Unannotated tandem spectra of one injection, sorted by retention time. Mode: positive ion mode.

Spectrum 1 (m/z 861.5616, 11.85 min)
149.058:156|163.110:133|219.171:104|220.175:82|267.124:106|286.184:84|378.190:87|379.192:89|415.175:771|416.179:206|441.297:136|471.238:582|472.242:328|527.300:1000|528.302:273|529.303:123|563.229:123|583.367:162|619.282:102|637.298:326|638.303:175|675.355:140|676.357:86|693.358:622|694.364:296|695.373:154|731.408:279|732.417:109|749.428:486|750.428:354|751.436:117|800.532:82|843.548:117|858.534:218|859.533:84|861.552:248

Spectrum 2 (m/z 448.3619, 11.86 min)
141.014:39|189.166:37|203.100:50|206.099:49|246.125:32|293.168:70|318.220:264|319.227:102|336.225:45|360.272:34|428.367:45|430.345:47|445.329:292|446.331:175|446.376:58|448.357:1000

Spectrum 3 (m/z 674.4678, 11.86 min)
147.080:120|159.117:91|165.097:89|195.108:89|202.921:93|222.151:100|240.114:88|249.162:91|251.096:230|252.095:86|258.113:89|262.255:71|264.271:107|266.147:93|272.111:85|293.170:122|294.135:140|297.155:97|331.209:89|335.218:148|361.243:83|391.277:316|395.229:94|421.260:213|422.260:110|477.318:198|529.377:108|530.381:88|559.351:114|565.374:107|655.508:113|656.504:73|671.487:100|672.458:168|672.549:213|674.463:1000

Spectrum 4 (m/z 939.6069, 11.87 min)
108.053:7|122.099:7|163.111:7|219.174:10|221.189:7|415.175:21|416.180:20|417.179:11|471.239:16|472.237:10|486.835:8|527.297:15|528.226:6|528.308:22|529.316:7|565.275:6|582.242:7|607.253:7|620.305:7|637.295:7|661.404:19|662.418:7|676.352:9|694.362:8|695.486:6|731.406:6|749.424:13|750.432:16|751.434:16|752.446:8|788.480:7|935.636:25|936.651:30|937.568:8|937.646:9|939.596:1000

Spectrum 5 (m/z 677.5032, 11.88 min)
105.068:77|205.131:39|230.121:30|250.141:54|264.268:54|266.292:46|279.183:50|284.132:64|293.177:34|294.139:79|294.170:51|306.127:45|335.214:45|391.292:55|392.292:47|415.292:31|435.281:32|436.275:44|503.246:42|504.248:55|549.289:30|575.275:41|579.295:49|593.276:214|594.283:96|635.297:80|655.602:37|660.670:48|673.511:61|674.382:42|674.459:302|674.569:66|674.643:71|675.461:275|677.498:1000

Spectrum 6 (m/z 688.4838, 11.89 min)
143.086:46|159.083:59|177.092:54|187.074:102|189.093:55|205.086:314|206.089:41|207.103:84|223.098:84|224.100:47|233.080:264|251.091:1000|252.095:162|269.102:224|270.109:49|279.160:41|307.154:52|317.174:56|325.161:179|326.170:61|385.185:45|407.168:76|459.269:86|463.231:45|497.315:51|517.344:45|519.294:201|520.298:42|571.394:75|576.352:96|579.314:108|580.328:44|631.418:232|632.422:77|686.463:216|688.478:520

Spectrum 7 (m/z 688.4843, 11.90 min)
159.079:63|177.092:59|187.075:99|205.085:357|206.087:46|207.103:38|215.070:45|223.097:71|233.081:314|234.083:31|251.092:1000|252.095:107|269.103:292|270.102:47|308.148:49|325.164:105|326.169:29|407.168:82|459.275:51|515.335:33|516.326:39|519.294:177|520.300:82|571.396:43|572.392:35|574.335:37|575.346:37|576.352:93|579.314:91|580.319:33|628.457:47|631.417:249|632.418:85|633.441:41|686.460:153|688.476:337

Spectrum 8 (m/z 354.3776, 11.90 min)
97.105:52|109.100:39|197.133:38|284.296:205|285.296:81|307.246:53|352.344:37|354.373:1000

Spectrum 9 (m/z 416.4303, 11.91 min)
134.104:44|149.022:178|149.134:48|183.120:55|206.151:53|262.251:58|342.319:41|349.193:58|411.744:44|413.271:67|414.274:79|414.372:118|414.409:315|416.426:1000

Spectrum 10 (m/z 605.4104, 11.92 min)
121.100:40|133.067:48|146.118:40|151.079:67|151.138:49|155.106:54|171.061:65|179.077:71|207.069:97|209.119:62|225.074:84|225.225:41|233.081:54|236.235:64|238.251:40|250.254:166|251.092:127|251.256:66|264.272:45|269.105:61|278.282:66|284.857:48|296.288:92|321.131:39|381.158:44|433.254:49|493.272:153|539.512:52|590.583:188|591.592:65|602.494:61|602.564:47|602.881:54|603.387:158|603.424:147|605.404:1000

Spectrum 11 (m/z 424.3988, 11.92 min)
100.091:46|129.073:32|133.006:37|134.098:28|146.098:45|151.075:143|165.093:31|166.099:109|172.071:24|186.130:24|194.009:52|203.148:38|205.199:28|230.203:33|260.231:24|262.247:25|274.253:39|284.236:149|285.239:28|288.270:47|298.253:75|299.253:45|302.279:64|310.269:32|312.261:23|316.299:31|326.289:29|365.195:35|390.348:139|391.354:100|392.349:40|422.213:45|422.259:24|422.337:34|422.376:55|424.394:1000

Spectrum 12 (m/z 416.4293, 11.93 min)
127.148:90|149.024:208|173.099:50|346.349:74|413.262:37|414.276:197|414.374:120|414.412:205|416.424:1000

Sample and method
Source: Cyanobacteria
MS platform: maXis
Preparation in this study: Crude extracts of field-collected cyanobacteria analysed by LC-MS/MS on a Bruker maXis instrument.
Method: maXis LC-MS/MS
Material: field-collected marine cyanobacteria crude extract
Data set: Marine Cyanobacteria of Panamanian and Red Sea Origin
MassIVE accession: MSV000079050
